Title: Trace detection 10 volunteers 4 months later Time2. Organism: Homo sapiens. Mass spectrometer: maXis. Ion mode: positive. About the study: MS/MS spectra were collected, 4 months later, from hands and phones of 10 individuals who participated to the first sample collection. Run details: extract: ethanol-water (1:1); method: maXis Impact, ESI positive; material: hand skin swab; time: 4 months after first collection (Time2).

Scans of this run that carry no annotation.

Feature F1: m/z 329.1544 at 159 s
**++++ > 60 %** 107.0476, 149.0954
**+++ 25–60 %** 145.0923, 175.0420, 207.1073, 224.0736, 228.0625, 233.1186, 234.8996, 246.1559, 250.0726, 251.0984, 271.0506, 277.1212, 283.0767, 283.1370, 288.0340, 303.1118, 310.0606, 317.6623, 319.9401, 320.1217

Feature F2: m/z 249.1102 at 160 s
**++++ > 60 %** 213.1108, 231.1220
**+++ 25–60 %** 85.0332, 111.0809, 181.0695, 185.1125, 189.0427, 227.1039, 232.1310, 233.0710
**++ 5–25 %** 129.0899, 131.0829, 144.0513, 155.0134, 158.0949, 159.0437, 161.0621, 169.0115, 179.0079, 183.0756, 207.0564, 228.0856

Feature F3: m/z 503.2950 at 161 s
**++++ > 60 %** 503.3000
**+++ 25–60 %** 89.0605, 133.0857, 221.1375
**++ 5–25 %** 115.0468, 133.0476, 161.0655, 176.0908, 177.1109, 195.0911, 249.0688, 270.1222, 279.1292, 281.1345, 283.1637, 309.2025, 324.1223, 332.1147, 363.1247, 459.2740, 460.3278, 470.9266

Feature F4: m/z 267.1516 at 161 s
**++++ > 60 %** 249.1107, 267.1555
**++ 5–25 %** 95.0851, 131.0829, 136.0766, 137.0907, 149.0554, 157.0645, 163.1103, 173.0587, 174.1061, 175.0808, 187.0748, 188.0777, 203.0750, 204.0732, 205.0829, 209.0797, 216.0891, 232.1259, 245.0673, 261.0667

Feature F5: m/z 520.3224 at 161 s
**++++ > 60 %** 520.3295
**+++ 25–60 %** 503.3056
**++ 5–25 %** 134.0896, 154.1202, 167.0843, 173.0929, 177.0932, 178.1082, 223.0588, 229.0735, 248.0674, 263.1064, 271.1133, 278.8167, 281.1393, 297.1490, 305.0832, 321.1269, 327.2003, 371.2285, 429.6632, 507.5038

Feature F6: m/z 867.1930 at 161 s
**++++ > 60 %** 151.0383, 245.0470, 247.0570, 271.0595, 289.0721, 579.1460, 715.1589
**+++ 25–60 %** 163.0372, 249.1153, 289.0365, 293.0989, 315.0476, 329.1869, 373.0176, 396.1718, 406.0609, 578.1533, 605.2209, 670.1928, 716.1740, 748.2786, 865.1987

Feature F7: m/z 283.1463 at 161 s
**++++ > 60 %** 283.1504
**++ 5–25 %** 97.1004, 125.0940, 153.0990, 153.1271, 159.1315, 163.0722, 163.1129, 182.0564, 191.0453, 204.0881, 216.0347, 221.0717, 223.0440, 246.1309, 247.1340, 251.0858, 260.1055, 261.0981, 266.1397, 267.0366, 278.0894

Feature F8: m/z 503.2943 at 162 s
**++++ > 60 %** 89.0603, 133.0858, 271.1164
**+++ 25–60 %** 87.0473, 177.1126, 210.0678, 257.1421, 267.1567, 273.1430, 415.2557, 459.2789
**++ 5–25 %** 157.0968, 163.0848, 167.0868, 221.1338, 251.1078, 265.1672, 268.1174, 272.0029, 283.1555, 353.2173, 397.2404

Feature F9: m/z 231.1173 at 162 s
**++++ > 60 %** 124.0698, 157.0853, 175.0933, 177.1196
**+++ 25–60 %** 97.0611, 100.9984, 107.0859, 113.0975, 117.0557, 122.1047, 149.0359, 154.1251, 162.0520, 167.1073, 173.0562, 176.0960, 176.9740, 183.0890, 201.0886, 210.0909, 213.1124, 223.0927

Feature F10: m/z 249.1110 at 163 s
**++++ > 60 %** 231.1233
**+++ 25–60 %** 157.0877, 167.1049, 175.0961, 185.1164, 189.0918, 213.1124, 227.0983, 234.0524
**++ 5–25 %** 83.0808, 97.0259, 111.0790, 157.0645, 159.0823, 165.0811, 183.0837, 185.1497, 197.0950, 203.0726, 207.0551, 217.0627, 226.0742

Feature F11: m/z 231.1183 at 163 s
**++++ > 60 %** 157.0848, 231.1211
**+++ 25–60 %** 111.0790, 132.9834, 141.0909, 148.0632, 155.1052, 162.0496, 167.1049, 170.0403, 175.0966, 184.0680, 189.0617, 190.0865, 191.0234, 195.1029, 211.0961, 213.0423, 213.1118, 215.0559, 222.1058, 223.0920

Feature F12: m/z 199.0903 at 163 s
**++++ > 60 %** 85.0626, 109.1014, 111.0748, 135.8909, 136.0697, 137.0162, 139.0834, 145.1426, 148.9631, 157.0845, 163.0748, 181.0535, 181.1232, 187.0475, 187.0801, 197.0698
**+++ 25–60 %** 95.0540, 141.9308, 153.0227, 156.0112, 159.0688, 183.0999

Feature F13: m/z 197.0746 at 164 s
**++++ > 60 %** 95.0890, 109.1057, 110.0139, 130.0143, 132.0419, 135.0479, 136.0303, 137.0606, 154.9715, 165.0787, 176.1069, 177.1013, 181.0831, 188.0807, 190.0867
**+++ 25–60 %** 95.1181, 105.0629, 109.0620, 136.9953, 138.9990, 156.0138

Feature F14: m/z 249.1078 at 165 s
**++++ > 60 %** 161.0935, 213.0382, 213.1132, 218.0979, 231.0540
**+++ 25–60 %** 111.0833, 157.0860, 159.0815, 160.0897, 175.0757, 180.0722, 181.0590, 188.0506, 188.0834, 189.0870, 204.0742, 214.0590, 215.8945, 221.1181, 227.0899, 237.0706, 239.1024

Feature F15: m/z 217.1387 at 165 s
**++++ > 60 %** 107.0840, 173.0798, 199.0965, 208.0997
**+++ 25–60 %** 95.0813, 105.0323, 107.0243, 124.9939, 135.0455, 152.0911, 154.0042, 154.0388, 155.0711, 156.0809, 171.0697, 181.0537, 189.0919, 195.0734, 196.0843, 204.0857, 205.0932, 209.1144

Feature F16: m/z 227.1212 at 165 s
**++++ > 60 %** 209.1504
**+++ 25–60 %** 87.0994, 95.0502, 99.0396, 99.0756, 100.0467, 102.0292, 121.0997, 132.0876, 133.0569, 145.9543, 178.0561, 179.0694, 184.0627, 186.9741, 196.0905, 205.0533, 209.0856, 209.1190, 210.1489, 213.0411, 225.0667

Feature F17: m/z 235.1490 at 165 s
**++++ > 60 %** 143.1072
**+++ 25–60 %** 97.1012, 125.0947, 184.1033, 194.0392, 196.0794, 217.1403, 219.0979, 223.0829
**++ 5–25 %** 133.0638, 135.0779, 139.0271, 143.0047, 144.1131, 145.0660, 193.0811, 202.0836, 202.1057, 205.0818, 215.0823, 216.0583, 229.0044

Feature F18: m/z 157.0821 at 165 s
**++++ > 60 %** 83.0845, 111.0808, 157.0849
**+++ 25–60 %** 93.0687, 126.0419, 143.0475, 147.0552, 148.0658, 154.0586, 154.9972, 155.0607
**++ 5–25 %** 84.0890, 97.1005, 113.9629, 114.9722, 124.9873, 134.9877, 139.0816, 145.0157, 149.0130, 149.0628, 153.9796

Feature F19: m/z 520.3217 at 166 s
**++++ > 60 %** 133.0846, 503.3117
**+++ 25–60 %** 177.1126, 219.1038, 504.3076
**++ 5–25 %** 89.0607, 117.0904, 132.0694, 197.0924, 201.0885, 219.0644, 252.0774, 265.1581, 271.1310, 316.1605, 337.0663, 349.1651, 353.1333, 353.2156, 399.1451, 439.1547, 505.3103

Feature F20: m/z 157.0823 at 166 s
**++++ > 60 %** 83.0840, 111.0819
**+++ 25–60 %** 83.1100, 104.0150, 104.9977, 112.0814, 115.0384, 121.0647, 121.1019, 129.0847, 134.0345, 139.0695, 139.1117, 140.0805, 146.0554, 155.0721
**++ 5–25 %** 113.9672, 115.9646, 116.9784, 127.0046, 140.9936, 143.0024

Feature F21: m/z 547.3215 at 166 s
**++++ > 60 %** 133.0858, 177.1122, 221.1397, 503.3049
**+++ 25–60 %** 89.0599, 131.0722, 195.0345, 197.0952, 209.1548, 264.1503, 271.1347, 353.2081, 365.1335, 385.1504, 386.0806, 405.1437, 416.2472, 468.6670, 495.1407, 495.2691, 504.3195, 545.1953

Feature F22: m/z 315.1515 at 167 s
**++++ > 60 %** 211.0751, 279.1391
**+++ 25–60 %** 225.0940, 280.1432, 297.1482
**++ 5–25 %** 107.0460, 120.1489, 123.0480, 132.0526, 149.0564, 151.0376, 158.0365, 185.0954, 187.0885, 194.0947, 195.0636, 199.0749, 217.1070, 237.0861, 258.0882, 281.1021, 305.0973

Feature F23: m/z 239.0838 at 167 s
**++++ > 60 %** 111.0812, 113.0575, 119.0475, 152.1550, 158.1191, 163.0725, 181.0457, 195.0469, 195.0942, 199.0869, 205.1104, 210.1029, 215.0591, 220.1086, 221.0780
**+++ 25–60 %** 84.0488, 97.0613, 123.0789, 141.0882, 161.1441, 177.0458, 200.0766

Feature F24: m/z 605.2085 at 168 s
**++++ > 60 %** 605.2169
**++ 5–25 %** 127.0425, 152.0467, 167.0739, 177.1169, 183.1024, 193.9944, 227.1015, 274.0812, 344.1175, 377.7100, 438.0866, 459.1368, 516.2993, 522.1631, 525.1508, 525.7484, 527.2463, 527.6531, 563.1304, 590.2012, 602.2200

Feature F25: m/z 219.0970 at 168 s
**++++ > 60 %** 137.0556, 138.0641, 159.0787, 169.0450, 173.0771, 174.0697, 179.0637, 189.0904, 201.0884, 201.1064
**+++ 25–60 %** 89.0586, 109.0639, 129.0672, 157.0613, 165.0938, 175.0715, 180.0532, 183.0991, 194.9770, 202.1135, 206.1002, 217.0742

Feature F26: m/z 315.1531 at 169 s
**++++ > 60 %** 211.0745, 279.1371
**+++ 25–60 %** 149.0579, 212.0787, 225.0924, 237.0886, 297.1509, 315.1502
**++ 5–25 %** 125.1294, 132.0506, 151.0401, 175.0094, 199.0735, 204.0877, 226.0951, 241.0798, 248.0357, 280.1350, 282.3400, 284.0515, 298.1561, 313.1730

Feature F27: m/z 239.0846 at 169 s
**++++ > 60 %** 175.0726, 223.1358, 235.0844
**+++ 25–60 %** 151.0665, 153.0889, 155.0652, 159.0459, 163.1075, 165.1243, 167.0351, 177.1088, 180.1064, 181.0934, 191.0588, 202.1391, 202.9832, 205.1250, 206.0914, 207.0611, 220.1038, 221.1306, 225.1530

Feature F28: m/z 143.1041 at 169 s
**++++ > 60 %** 125.0944, 143.1061
**+++ 25–60 %** 84.9568
**++ 5–25 %** 96.0854, 97.0689, 97.1015, 97.9671, 100.0739, 101.1003, 107.0895, 113.9626, 117.9765, 124.9469, 125.0581, 125.1672, 126.0841, 126.0997, 127.9683, 134.8718

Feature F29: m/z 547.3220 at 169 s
**++++ > 60 %** 133.0843
**+++ 25–60 %** 89.0602, 177.1121, 265.1623, 545.2021
**++ 5–25 %** 91.0549, 134.0917, 159.1011, 185.0518, 206.0514, 249.1182, 267.1583, 271.1236, 292.1180, 307.1606, 323.1543, 331.0704, 387.0811, 387.1320, 459.3454, 469.0964, 503.2965

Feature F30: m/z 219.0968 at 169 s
**++++ > 60 %** 109.0700, 119.0493, 129.0648, 132.0506, 137.0579, 142.0681, 157.0592, 158.0735, 163.0745, 169.0604, 171.0797, 173.0937, 174.0664, 175.0806, 178.0742, 196.1346, 200.0777, 201.0892, 201.1224, 202.1184, 206.0914, 207.1184

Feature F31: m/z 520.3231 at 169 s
**++++ > 60 %** 219.0990, 237.1112, 238.0823, 239.0913, 267.1564, 281.1265, 307.1080, 323.1515, 348.1086, 498.5016, 503.3091, 520.3171
**+++ 25–60 %** 133.0877, 157.0692, 181.0468, 189.1051, 277.1372, 385.1082, 385.2859, 390.1807, 440.1673, 487.0767

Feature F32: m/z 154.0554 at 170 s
**++++ > 60 %** 154.0580
**+++ 25–60 %** 127.0351
**++ 5–25 %** 83.0463, 91.0531, 93.0294, 95.0887, 101.0323, 108.0871, 110.0493, 113.0594, 116.9308, 121.0425, 125.0961, 128.0427, 135.0430, 135.1263, 135.1471, 141.0548, 149.0407, 151.0349, 151.0544

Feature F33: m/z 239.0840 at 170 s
**++++ > 60 %** 81.0686, 99.0437, 152.1007, 181.0186, 219.0816, 220.1005
**+++ 25–60 %** 75.0954, 97.0592, 107.1045, 123.0742, 133.0636, 145.0203, 151.0691, 166.0824, 175.0728, 181.0775, 192.1086, 198.0509, 199.0303, 207.0614, 221.1131, 229.0312

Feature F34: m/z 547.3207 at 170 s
**++++ > 60 %** 133.0848
**+++ 25–60 %** 177.1125, 221.1385, 545.1956
**++ 5–25 %** 89.0599, 94.0399, 127.0201, 134.0872, 189.0506, 204.0681, 219.9427, 222.0582, 265.1653, 269.0828, 309.1950, 315.1663, 345.2002, 371.2339, 442.0949, 442.3293, 459.3033, 486.3001

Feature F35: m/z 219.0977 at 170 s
**++++ > 60 %** 219.0986
**+++ 25–60 %** 183.1043, 186.0633, 187.0664, 189.0903, 191.1168, 201.1135
**++ 5–25 %** 120.0766, 128.9926, 130.0073, 131.0801, 135.0777, 137.0551, 150.0581, 157.0640, 160.0517, 162.0064, 168.0684, 174.0878, 187.0854, 201.0922, 202.1223

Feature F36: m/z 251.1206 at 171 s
**++++ > 60 %** 129.0717, 168.0271, 175.0622, 183.0998, 191.0728, 193.0836, 198.0740, 210.1140, 221.0568, 223.0885, 225.0607, 230.0775, 233.1549
**+++ 25–60 %** 81.0668, 105.0689, 117.0923, 127.1121, 180.0372, 187.0119, 198.0124, 207.1387, 216.1077

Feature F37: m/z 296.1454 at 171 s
**++++ > 60 %** 89.0577, 116.9868, 122.0365, 124.0809, 125.0627, 125.1295, 134.0941, 165.1219, 177.1086, 206.1374, 208.8149, 216.0375, 237.0089, 237.0947, 239.1147, 239.2294, 253.0384, 256.9765, 257.2411, 279.1544, 279.2487, 294.1355

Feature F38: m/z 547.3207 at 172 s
**++++ > 60 %** 133.0860, 177.1131
**+++ 25–60 %** 89.0578, 221.1376
**++ 5–25 %** 87.0426, 163.0722, 178.1109, 206.0517, 221.0717, 230.9872, 288.1622, 289.1394, 292.0980, 307.1541, 321.1086, 321.1288, 379.0962, 403.1984, 416.2383, 503.3030, 545.1967, 545.2524

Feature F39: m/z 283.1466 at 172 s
**++++ > 60 %** 112.0847, 123.0417, 137.0814, 144.0751, 147.1105, 166.0850, 178.0859, 183.0948, 190.9848, 191.0370, 215.1025, 223.1331, 225.1074, 231.0447, 236.0876, 240.1045, 251.0952, 267.1711, 281.1370
**+++ 25–60 %** 161.0150, 179.1028, 271.1207

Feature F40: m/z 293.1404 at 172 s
**++++ > 60 %** 293.1424
**++ 5–25 %** 109.1021, 115.9644, 123.0500, 152.0566, 155.1057, 165.0938, 173.1112, 196.0569, 201.1170, 209.0134, 218.0947, 226.1100, 227.1017, 229.0282, 234.0959, 244.0184, 249.1110, 258.1357, 269.1025, 271.1320, 275.1506

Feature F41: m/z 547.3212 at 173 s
**++++ > 60 %** 89.0575, 133.0868, 547.3291
**+++ 25–60 %** 177.1083, 283.1755, 545.2012
**++ 5–25 %** 131.0693, 139.0312, 169.0426, 195.1273, 260.8095, 265.1779, 265.2152, 276.0950, 278.9464, 283.1461, 304.0100, 307.1565, 336.0726, 389.1599, 482.1355, 503.2979

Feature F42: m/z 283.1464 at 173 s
**++++ > 60 %** 100.0426, 112.0908, 123.0404, 167.0655, 225.1098, 265.1474
**+++ 25–60 %** 115.0852, 133.0857, 144.0752, 151.1402, 181.0703, 190.0646, 209.0135, 210.0939, 212.1036, 213.0874, 221.1339, 237.1960, 241.1017, 247.1405, 267.1017, 271.0552

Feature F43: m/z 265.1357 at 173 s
**++++ > 60 %** 249.1090
**+++ 25–60 %** 129.0673, 181.0642, 191.1101, 249.1585
**++ 5–25 %** 99.0458, 145.0683, 165.0530, 172.0471, 173.1322, 175.0738, 176.9741, 178.0560, 181.0187, 184.0707, 187.1162, 189.1260, 215.0740, 222.1206, 223.1272, 231.0810, 247.2312

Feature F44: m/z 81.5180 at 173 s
**++++ > 60 %** 79.0163
**++ 5–25 %** 79.1041, 79.7728

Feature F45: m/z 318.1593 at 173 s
**++++ > 60 %** 318.1634
**++ 5–25 %** 80.0539, 124.0743, 176.9741, 177.0517, 178.1144, 181.0465, 209.1833, 214.1229, 217.1155, 226.1460, 230.1049, 244.1646, 258.1869, 263.1772, 266.9196, 277.0913, 283.0724, 286.1422, 299.0749, 299.1747, 302.0976

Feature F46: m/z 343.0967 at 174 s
**++++ > 60 %** 181.0502
**+++ 25–60 %** 199.0582, 341.1969
**++ 5–25 %** 97.0309, 107.0860, 123.0425, 145.0515, 151.0765, 155.0761, 163.0710, 165.0521, 170.0974, 172.0941, 182.0521, 183.0574, 282.1399, 283.1671, 308.0941, 317.0985, 325.0888, 327.0829, 333.0512

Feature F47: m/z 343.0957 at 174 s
**++++ > 60 %** 181.0490
**++ 5–25 %** 85.0253, 93.0686, 97.0299, 123.0428, 183.0693, 189.1262, 199.0600, 200.0594, 204.0569, 213.1368, 226.1191, 251.0827, 256.8137, 270.0470, 275.1105, 279.0661, 287.0553, 311.1936, 325.0937, 333.1820, 341.1969

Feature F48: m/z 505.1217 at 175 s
**++++ > 60 %** 133.1005, 191.1429, 209.1515, 258.0719, 267.1523, 340.9832, 413.1502, 456.7608
**+++ 25–60 %** 135.0854, 157.0645, 160.9898, 177.1650, 181.0596, 191.0729, 225.0788, 265.1472, 291.0956, 320.0933, 328.0974, 353.1142, 390.0753, 503.2065

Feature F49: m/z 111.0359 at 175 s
**++++ > 60 %** 88.0199
**+++ 25–60 %** 79.0161, 91.0095, 91.0247, 92.0243, 96.0051, 97.0282, 99.0085, 100.0167, 100.0323, 106.0136, 106.0362, 109.0328
**++ 5–25 %** 78.9961, 82.8886, 84.9892, 89.9475, 90.0154, 103.9378, 107.0119, 108.0459

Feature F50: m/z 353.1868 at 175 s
**++++ > 60 %** 110.0702, 115.0041, 137.0861, 139.0482, 152.0714, 155.0630, 179.1465, 181.0453, 209.1344, 219.0789, 237.0336, 237.0949, 249.1093, 257.0901, 257.1870, 265.0921, 269.0700, 279.2457, 317.1624, 329.0895, 330.9624, 351.1842

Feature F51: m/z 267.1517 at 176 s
**++++ > 60 %** 249.1115
**+++ 25–60 %** 250.1125
**++ 5–25 %** 79.0475, 95.0502, 115.0234, 151.0420, 159.0823, 163.1181, 167.0664, 170.0710, 187.0748, 204.0771, 204.7740, 205.0874, 221.1163, 222.0287, 223.1036, 232.1534, 233.1491, 236.0726, 237.1053, 249.1487

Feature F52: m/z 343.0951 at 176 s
**++++ > 60 %** 181.0498
**++ 5–25 %** 123.0407, 145.0512, 155.0702, 156.0747, 183.0593, 184.1005, 193.0480, 197.0951, 199.0585, 214.0677, 317.1035, 325.0954, 326.0980, 327.0840, 341.1917, 343.0966
**+ ≤ 5 %** 97.0319, 128.0429, 175.0457, 296.1087, 341.2627

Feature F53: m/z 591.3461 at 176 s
**++++ > 60 %** 133.0851, 177.1122
**+++ 25–60 %** 89.0584, 181.0472, 221.1354, 287.0542, 309.1918
**++ 5–25 %** 99.0795, 179.1093, 186.9741, 202.0943, 210.0940, 265.1576, 267.1571, 337.1098, 351.1736, 408.2419, 415.2513, 437.0714, 441.1209, 485.2961, 503.2554

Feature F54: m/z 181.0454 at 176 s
**++++ > 60 %** 181.0492
**++ 5–25 %** 95.0492, 95.0832, 110.0343, 123.0832, 124.0500, 125.0607, 128.0496, 129.0357, 136.0210, 139.0177, 140.0074, 147.0817, 151.0766, 153.0553, 159.9688, 162.0674, 163.0367, 167.0586, 168.0995, 171.0673, 177.0192

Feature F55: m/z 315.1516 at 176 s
**++++ > 60 %** 151.0364, 152.0431, 160.1450, 177.1092, 211.0719, 237.0905, 250.0684, 251.0702, 268.9689, 294.0676, 296.1053
**+++ 25–60 %** 131.0466, 142.0684, 145.0420, 223.0768, 225.1237, 237.0437, 246.0499, 277.0996, 295.0787, 296.0813, 297.1465

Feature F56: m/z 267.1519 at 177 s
**++++ > 60 %** 249.1117
**++ 5–25 %** 99.0455, 123.0612, 129.0697, 137.0512, 146.0739, 149.0958, 170.0759, 171.0794, 204.1423, 215.9998, 216.0729, 231.1275, 235.0463, 237.1125, 245.0956, 249.1410, 250.0685, 250.1117, 250.1516, 255.0493, 264.0635

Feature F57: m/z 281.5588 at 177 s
**++++ > 60 %** 181.0507
**+++ 25–60 %** 201.0028, 219.0206, 263.1388, 270.0583, 279.0647
**++ 5–25 %** 121.0312, 137.0978, 155.1127, 162.0802, 202.1085, 208.0767, 227.1322, 237.0394, 237.0675, 259.9960, 260.0838, 263.1646, 270.1290, 271.0551, 272.1214, 278.0797

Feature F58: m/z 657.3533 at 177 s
**++++ > 60 %** 267.1562
**+++ 25–60 %** 151.0449, 175.0362, 209.0828, 261.0444, 285.1367, 297.1268, 401.1474, 410.0616, 523.6340, 595.0882, 604.8428, 624.7242, 655.2120
**++ 5–25 %** 163.0775, 175.0783, 219.1026, 265.0761, 319.0511, 475.1172, 505.1415, 629.5538

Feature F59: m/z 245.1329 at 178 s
**++++ > 60 %** 125.0938, 171.1039, 227.1290
**+++ 25–60 %** 143.1070, 183.1027, 189.1107, 198.1331, 218.9995, 226.0803, 236.0818
**++ 5–25 %** 97.1084, 98.1053, 151.0400, 153.0942, 181.0483, 181.1126, 185.1200, 190.1130, 205.0704, 209.1518, 210.0739, 213.1282

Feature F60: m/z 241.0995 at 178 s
**++++ > 60 %** 183.0993, 241.1011
**+++ 25–60 %** 85.1012, 90.9128, 135.1149, 143.0856, 146.1034, 155.1028, 159.0789, 163.0724, 174.0580, 177.0643, 181.1153, 191.0400, 207.0989, 207.1304, 212.0603, 220.0906, 221.1193, 225.1148, 225.1512, 228.1499
